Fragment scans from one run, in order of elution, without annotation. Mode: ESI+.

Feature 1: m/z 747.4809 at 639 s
158.962=12
200.957=13
205.046=14
226.949=55
230.988=12
245.994=19
362.924=17
431.905=13
709.371=24
709.485=17
724.815=77
725.152=100
725.479=41
725.822=25
726.160=20
731.109=13
744.158=36
744.499=31
744.826=26
745.171=32
745.575=13
747.490=50

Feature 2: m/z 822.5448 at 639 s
158.963=14
226.954=53
345.135=12
366.223=14
430.915=24
505.298=12
516.986=11
568.406=14
596.899=11
685.426=15
778.900=13
785.510=26
802.883=25
803.214=31
803.639=12
807.885=12
819.650=21
820.234=20
820.352=13
820.430=21
820.551=19
822.556=100

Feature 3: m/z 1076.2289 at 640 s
90.974=4
158.962=3
187.136=3
226.952=21
256.967=3
294.938=3
301.215=3
362.920=11
363.928=3
365.132=4
430.919=3
536.984=3
569.013=3
770.844=4
906.828=5
938.777=3
1047.195=3
1052.733=5
1053.715=4
1073.255=4
1073.748=10
1076.227=100

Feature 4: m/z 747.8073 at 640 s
90.976=20
135.005=11
158.965=30
226.949=41
268.957=12
293.689=10
307.704=13
362.927=12
430.912=10
437.193=15
710.392=14
723.415=13
724.815=73
725.155=100
725.480=39
725.827=57
726.178=14
738.958=12
744.154=29
744.499=49
744.831=43
745.163=31

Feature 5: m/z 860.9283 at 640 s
87.041=4
158.961=3
226.954=18
233.171=3
381.053=4
409.269=4
547.414=5
621.429=4
641.437=4
661.388=3
686.087=3
716.169=3
797.542=4
802.865=3
832.971=3
842.078=3
844.950=3
857.581=3
857.671=3
858.586=4
858.635=3
860.929=100

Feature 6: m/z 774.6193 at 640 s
90.977=5
150.130=5
158.962=25
162.996=5
226.950=100
294.937=5
298.976=5
362.929=13
363.931=5
430.918=22
431.919=6
498.897=19
499.909=7
566.898=14
634.872=12
640.982=4
706.353=5
706.630=60
707.639=30
708.639=13
770.430=5
770.513=7

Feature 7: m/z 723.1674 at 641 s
87.041=8
213.110=7
226.950=39
255.203=5
269.068=6
347.760=6
430.915=6
447.913=6
450.989=5
685.311=5
685.431=100
686.444=33
690.239=5
711.973=6
720.458=9
720.575=6
720.815=6
721.508=15

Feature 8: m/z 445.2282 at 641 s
98.069=20
101.069=37
106.953=30
107.967=67
158.966=47
175.953=43
195.102=27
216.930=29
217.081=21
226.880=22
226.951=100
240.970=25
242.923=47
243.938=91
317.930=22
341.196=27
375.038=30
379.124=29
399.257=28
400.926=32
404.970=25
443.311=61

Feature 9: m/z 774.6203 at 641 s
101.071=9
158.965=39
200.956=8
226.953=100
227.947=7
228.956=9
294.936=8
298.976=8
362.921=33
430.919=34
498.901=52
566.885=20
634.907=7
706.553=9
706.631=100
707.565=9
707.637=56
708.640=17
725.847=8
770.514=7
771.560=7
772.512=7

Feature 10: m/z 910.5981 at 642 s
90.976=7
158.964=16
226.952=100
227.961=5
298.969=6
362.929=19
365.140=5
430.913=19
498.892=7
634.880=10
702.867=11
706.631=5
770.795=4
770.859=5
861.617=5
863.568=5
873.076=8
878.622=6
907.595=5
907.687=6
908.126=9
910.590=10

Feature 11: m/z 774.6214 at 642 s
90.976=5
115.089=5
158.964=22
163.000=5
226.950=77
227.954=6
294.934=6
362.929=14
430.922=15
498.901=24
525.307=4
566.887=12
567.884=5
634.868=6
706.634=100
707.557=5
707.635=35
708.638=6
728.618=8
770.721=4
771.326=9
774.610=5

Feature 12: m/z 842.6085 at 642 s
158.964=19
163.002=9
178.158=10
226.951=100
294.948=13
300.943=8
362.929=41
430.913=27
498.900=10
566.892=34
702.857=12
706.637=74
707.633=25
708.630=22
821.552=21
821.909=15
822.223=13
822.570=8
822.895=8
839.544=7
840.082=8
840.917=7

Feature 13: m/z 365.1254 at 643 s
88.107=4
90.977=96
129.984=7
158.963=97
162.999=9
198.992=3
226.922=5
226.953=100
227.954=10
243.101=9
251.141=6
261.754=5
277.061=3
281.039=4
295.943=3
296.998=4
322.971=5
363.089=7
363.178=3
363.235=5
363.281=4

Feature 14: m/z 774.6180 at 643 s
90.976=6
158.962=28
226.952=47
298.979=4
362.923=22
430.917=30
498.901=17
499.902=5
566.877=10
608.930=4
634.870=13
706.632=100
707.465=5
707.636=58
708.638=9
725.837=9
726.170=4
728.611=12
729.622=4
771.613=5
772.496=4
774.625=9

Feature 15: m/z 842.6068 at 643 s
90.977=12
158.964=29
167.070=8
174.926=8
178.165=10
226.953=100
227.956=9
362.924=18
430.910=27
498.879=9
566.887=36
702.860=8
706.630=85
707.627=44
708.644=15
806.544=8
821.054=11
821.551=16
821.880=17
822.606=10
825.573=8
839.576=9

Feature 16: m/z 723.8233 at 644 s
87.044=8
158.960=8
226.951=13
313.197=6
685.436=100
686.441=39
704.465=6
704.973=6
705.682=7
705.783=9
706.323=8
709.477=9
710.475=7
720.137=8
720.799=8
721.466=11
721.494=11
723.826=9

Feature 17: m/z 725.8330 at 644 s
87.044=3
200.122=4
216.919=3
447.300=3
587.549=4
590.065=2
685.442=34
686.443=22
687.441=8
706.486=3
708.487=2
709.980=3
710.154=2
719.986=2
722.522=4
723.166=9
723.500=10
723.602=3
723.848=5
724.103=4
724.169=4
725.834=100

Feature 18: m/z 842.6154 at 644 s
158.963=31
226.950=100
227.958=7
294.936=10
362.925=23
430.908=23
498.910=7
566.900=23
634.868=7
702.858=23
703.870=6
704.859=7
706.633=69
707.640=30
708.639=10
770.857=9
821.557=12
822.597=12
839.569=6
839.679=15
840.577=9
840.923=10

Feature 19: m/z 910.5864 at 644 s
90.976=16
158.965=37
226.925=18
226.951=100
245.107=7
294.939=15
298.975=6
362.929=20
430.916=16
498.903=8
566.890=16
634.871=9
702.867=15
706.640=8
770.859=7
860.938=9
861.267=8
861.527=6
863.554=6
906.894=8
907.620=6
910.595=32

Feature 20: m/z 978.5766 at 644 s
150.129=9
158.962=12
226.951=100
294.939=21
362.929=20
430.917=20
498.908=6
566.876=9
634.866=6
702.809=8
702.865=18
706.644=13
706.705=5
707.638=10
770.857=9
813.946=5
838.850=7
909.760=7
937.037=5
958.166=6
975.803=6
977.016=8

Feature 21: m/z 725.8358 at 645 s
87.044=4
158.963=3
200.129=4
226.944=3
233.174=3
338.096=5
430.915=4
580.058=3
681.488=3
685.440=59
686.438=27
687.448=3
696.901=3
704.459=4
709.487=8
722.472=4
723.499=7
723.612=3
723.836=7
724.006=3
724.244=3
725.830=100

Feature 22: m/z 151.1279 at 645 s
120.080=4
134.096=14
135.104=88
136.107=12
151.131=100

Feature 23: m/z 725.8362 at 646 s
81.030=3
226.951=5
301.224=2
625.900=3
681.461=2
685.327=3
685.437=49
686.439=19
687.439=5
688.438=3
705.464=2
714.906=3
720.755=3
722.526=3
723.605=3
723.813=5
723.983=3
724.138=4
724.263=6
725.830=100

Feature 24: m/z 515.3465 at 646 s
90.977=12
158.959=9
161.018=6
218.922=5
219.051=7
226.955=30
243.938=19
252.875=6
256.263=14
276.937=6
283.263=13
301.738=10
314.188=7
315.042=6
469.317=6
471.101=7
475.151=8
512.510=13
513.047=10
513.378=7
513.445=5
515.353=100

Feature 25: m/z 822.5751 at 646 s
90.975=20
100.087=24
158.961=52
226.953=100
321.243=35
379.924=20
399.310=21
418.856=20
430.930=26
599.282=28
655.435=30
686.458=41
785.508=48
786.525=60
787.034=29
797.427=24
802.892=21
803.222=38
803.549=52
819.670=31
820.562=46
821.055=32

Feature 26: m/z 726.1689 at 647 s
87.045=6
90.980=4
184.888=5
186.124=4
200.125=5
226.945=13
420.885=5
685.437=60
686.436=29
706.142=4
709.458=4
709.484=4
709.812=6
723.168=5
723.497=10
723.610=8
723.831=6
723.989=5
724.195=5
724.264=4
724.503=5
726.165=100

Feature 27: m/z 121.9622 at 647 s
121.966=100
122.096=53

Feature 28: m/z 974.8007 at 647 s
158.963=20
226.951=100
227.956=6
294.936=19
362.929=32
430.911=23
498.910=14
510.326=7
549.856=7
566.882=12
702.858=38
704.857=8
706.631=7
770.847=14
771.856=10
772.933=8
782.915=6
838.842=9
907.447=7
919.330=10
935.650=6
971.809=10

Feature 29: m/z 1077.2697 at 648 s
216.929=9
226.952=100
227.951=10
230.982=15
258.957=9
362.925=48
430.917=36
572.913=9
634.852=11
635.428=11
642.174=10
702.874=15
712.451=10
770.834=12
906.729=9
906.811=18
966.835=10
1018.174=12
1052.722=13
1053.699=14
1075.053=10
1075.720=89

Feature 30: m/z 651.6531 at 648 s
107.965=5
158.965=6
200.949=3
214.961=3
216.918=4
226.951=20
310.321=5
337.102=100
338.108=20
339.111=5
362.916=5
380.986=3
381.261=4
395.220=4
447.903=8
588.439=4
647.417=5
648.087=9
648.443=21
648.552=5
649.418=7
649.605=4

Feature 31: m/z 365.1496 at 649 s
90.938=4
90.977=85
101.067=3
105.039=4
108.984=4
138.052=3
158.964=69
159.964=6
160.968=3
161.015=3
184.890=3
188.888=5
197.973=4
226.911=5
226.951=100
227.936=3
227.957=9
243.103=5
249.148=3
261.242=3
363.016=3
363.239=3

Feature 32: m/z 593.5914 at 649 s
158.966=9
226.949=16
251.795=5
255.056=5
281.289=5
309.328=12
310.309=100
311.310=28
312.318=6
322.970=5
327.332=13
327.401=5
339.344=7
436.308=8
461.000=7
550.968=5
590.398=7
590.533=5
591.351=12
591.384=11
591.570=5
593.595=54

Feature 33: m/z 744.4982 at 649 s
135.003=27
150.128=23
158.960=24
184.980=19
200.954=31
226.951=60
230.984=20
257.083=24
324.023=21
364.723=27
472.923=35
601.407=21
724.818=76
725.143=28
725.497=90
725.827=100
726.497=41
741.481=30
741.993=28
742.492=75
742.603=29
744.503=80

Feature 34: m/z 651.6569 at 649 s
158.965=18
226.952=23
261.960=4
325.225=6
329.141=4
337.105=100
338.107=29
344.147=4
430.918=10
447.903=7
496.832=4
532.364=4
614.007=4
618.582=6
648.104=11
648.433=13
648.778=5
649.103=8
649.448=12
649.488=7
649.544=5
649.596=4

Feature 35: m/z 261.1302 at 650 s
90.961=2
90.976=2
91.980=2
135.082=3
145.064=3
147.082=2
174.127=2
181.007=1
216.127=2
237.966=2
245.155=1
259.096=2
261.131=100

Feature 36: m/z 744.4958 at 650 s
81.030=7
90.980=6
150.129=15
200.955=6
226.954=17
229.137=7
243.938=7
301.184=6
336.922=8
362.923=6
401.936=7
474.948=5
724.820=19
724.992=5
725.154=8
725.501=37
725.836=17
726.175=21
728.825=6
742.499=16
742.550=7
744.500=100

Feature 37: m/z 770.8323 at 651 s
90.978=7
158.963=34
226.950=100
294.946=9
337.104=5
362.927=33
430.915=31
498.896=29
566.884=21
567.894=5
634.862=6
706.641=16
707.646=6
725.870=10
744.167=8
745.494=9
750.751=4
767.637=10
767.732=6
768.547=4
768.639=6
768.850=7

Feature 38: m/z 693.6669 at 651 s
101.071=100
120.990=8
226.953=21
268.962=8
287.001=11
310.312=18
311.286=10
337.099=15
351.066=9
352.112=8
362.918=12
466.560=8
486.380=9
557.891=8
593.630=8
594.616=13
597.403=9
680.714=20
690.478=17
691.463=51
691.570=9
692.145=9

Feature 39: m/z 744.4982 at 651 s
101.073=9
135.000=7
150.126=14
200.950=12
226.950=18
362.928=6
469.084=7
472.887=6
705.573=7
724.822=14
725.141=12
725.183=9
725.493=35
725.842=19
725.904=7
726.051=7
741.502=9
741.572=6
742.494=8
742.586=7
742.846=13
744.496=100

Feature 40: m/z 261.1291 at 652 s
90.975=1
161.100=1
207.918=2
214.125=1
259.124=2
261.130=100

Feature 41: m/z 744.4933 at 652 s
90.975=9
150.126=5
200.951=8
226.949=18
265.961=11
404.916=7
430.913=7
472.912=7
604.387=6
676.634=4
701.492=5
724.102=7
724.774=4
724.828=4
725.160=5
725.506=5
725.827=24
726.170=11
740.516=5
741.988=10
742.510=7
744.496=100

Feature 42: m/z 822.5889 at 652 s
150.126=26
158.965=35
226.951=100
329.247=27
362.923=85
399.304=32
400.314=26
430.905=29
615.572=55
616.594=27
668.331=25
756.477=25
785.512=27
786.023=46
796.551=25
797.515=39
797.864=37
811.398=35
816.767=29
820.551=33
820.595=26
821.053=100

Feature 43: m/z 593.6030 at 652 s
90.975=25
158.960=13
184.892=9
184.979=14
197.978=7
226.955=22
249.152=9
270.987=8
310.312=100
311.318=29
327.333=26
388.945=7
457.286=8
457.843=9
457.979=11
459.968=11
488.852=8
547.279=7
590.420=18
591.367=11
591.407=10
593.597=57

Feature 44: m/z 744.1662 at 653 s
87.047=9
150.127=13
158.960=11
174.950=9
200.949=10
226.952=34
329.981=9
346.167=8
430.912=14
649.019=8
710.218=14
725.143=14
725.482=19
725.839=29
726.183=40
735.595=10
739.253=9
741.491=21
741.640=11
742.522=12
742.583=9
744.166=100

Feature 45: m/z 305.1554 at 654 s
91.054=6
168.036=2
170.027=2
172.036=2
184.173=3
212.239=2
217.042=2
223.893=1
235.988=3
237.063=2
238.951=2
303.096=2
303.133=2
305.158=100

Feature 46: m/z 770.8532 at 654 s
158.964=30
226.951=100
227.958=5
294.937=8
362.927=26
430.911=37
498.896=26
502.884=5
566.884=14
634.878=16
699.599=8
700.599=7
701.576=7
702.860=4
706.614=7
744.499=12
744.840=19
745.166=10
745.508=7
767.468=6
767.523=14
768.031=5

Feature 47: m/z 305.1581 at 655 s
80.046=4
82.942=1
91.038=1
91.054=3
212.240=3
213.215=2
247.101=3
249.178=1
288.238=1
303.154=1
305.157=100

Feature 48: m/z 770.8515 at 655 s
90.976=8
158.964=14
184.889=5
226.951=100
227.950=4
228.951=5
294.935=4
362.927=23
430.913=19
498.905=18
566.884=18
567.895=7
634.873=10
707.644=4
725.485=4
744.138=5
744.494=10
744.828=14
745.156=4
750.187=5
767.554=9
768.043=5

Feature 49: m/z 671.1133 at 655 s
158.966=16
200.949=15
222.194=9
226.951=56
312.301=10
362.925=19
363.922=12
430.918=22
465.955=10
498.895=16
640.406=12
651.696=25
652.199=19
667.456=14
667.800=13
668.220=11
668.466=23
668.640=15
669.170=12
669.344=13
669.436=100
671.121=39

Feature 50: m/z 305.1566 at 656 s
91.054=2
92.056=1
137.016=2
193.068=1
195.081=1
212.237=5
221.082=1
241.090=1
262.164=2
303.138=4
303.185=2
303.301=2
305.156=100

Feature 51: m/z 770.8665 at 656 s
90.978=5
158.964=27
208.171=8
226.951=100
227.955=10
294.932=8
362.928=25
430.914=38
498.900=30
566.892=28
634.875=14
635.760=6
699.604=5
734.476=5
744.159=14
744.395=6
744.505=23
744.836=17
745.156=15
745.509=6
745.828=6
768.538=5

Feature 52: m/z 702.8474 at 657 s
90.976=18
158.963=22
226.950=100
227.957=9
294.941=8
362.929=19
363.931=3
365.136=9
430.909=56
431.914=10
432.920=6
498.888=7
566.883=6
567.875=3
670.408=3
698.960=4
699.406=4
699.471=10
699.594=7
699.982=7
700.475=4
701.339=4

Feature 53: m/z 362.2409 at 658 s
90.976=47
130.100=1
157.973=2
158.964=52
159.967=5
226.950=73
227.948=2
268.302=1
319.054=2
360.184=2
360.253=3
360.361=3
362.241=100

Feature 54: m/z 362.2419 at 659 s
85.107=1
90.977=36
91.093=1
91.980=1
158.964=39
163.078=2
225.015=1
226.922=2
226.951=55
278.100=2
318.178=1
325.354=1
333.248=2
336.182=1
341.001=2
360.355=1
360.381=1
362.241=100

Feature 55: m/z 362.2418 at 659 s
87.075=2
90.976=18
133.100=1
149.021=1
158.916=1
158.963=15
163.076=1
185.984=1
226.950=33
227.958=3
228.120=1
230.984=1
294.937=1
301.131=1
344.228=1
360.364=4
362.241=100

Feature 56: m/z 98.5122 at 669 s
77.998=9
87.004=67
88.005=6
89.963=3
90.947=7
95.938=2
95.981=2
96.009=100
97.009=18

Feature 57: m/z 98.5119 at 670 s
74.951=3
77.999=9
80.974=4
86.007=13
86.980=4
87.004=100
87.111=4
88.005=14
88.954=6
90.949=19
91.934=4
95.012=4
96.009=91
97.008=17

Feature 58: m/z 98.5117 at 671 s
74.958=6
77.986=4
77.999=5
86.007=5
87.004=100
88.001=8
90.945=9
92.944=4
96.009=98
97.008=8

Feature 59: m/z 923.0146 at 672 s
229.920=7
247.931=11
250.913=10
299.929=6
319.931=7
321.928=15
339.938=7
431.944=6
433.944=6
451.954=5
453.943=7
543.965=6
545.957=6
563.966=5
565.965=23
566.966=7
657.972=7
677.975=49
678.978=9
789.990=61
790.992=12
923.017=100

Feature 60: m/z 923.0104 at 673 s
229.920=7
245.938=7
247.931=20
250.913=6
254.970=4
256.966=6
321.929=15
433.940=10
451.950=4
453.944=14
454.938=5
543.970=5
545.957=4
565.961=21
655.970=4
657.970=10
675.982=5
677.980=41
678.987=4
789.992=65
790.996=10
923.010=100

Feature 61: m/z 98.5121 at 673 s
77.997=5
87.004=100
88.005=10
88.953=3
90.948=9
93.002=3
95.012=5
96.009=92
97.008=8

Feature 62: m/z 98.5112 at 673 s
77.999=14
79.002=5
86.007=6
87.005=100
88.005=7
90.948=9
95.012=7
96.009=62
97.009=16

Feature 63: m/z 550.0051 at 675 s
115.961=24
133.968=21
151.985=4
175.986=4
234.964=4
247.915=4
250.919=5
433.945=4
453.933=3
470.916=4
477.215=3
500.244=4
508.081=5
525.996=8
526.487=3
526.993=100
527.501=24
527.994=7
537.001=6
537.991=5
538.492=5
543.783=4

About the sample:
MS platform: maXis
Study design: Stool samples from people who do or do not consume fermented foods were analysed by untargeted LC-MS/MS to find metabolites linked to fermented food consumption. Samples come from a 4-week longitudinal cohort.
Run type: blank
Study: Danone fermentation study
Tags: fecal, fermentation, fermented foods
MassIVE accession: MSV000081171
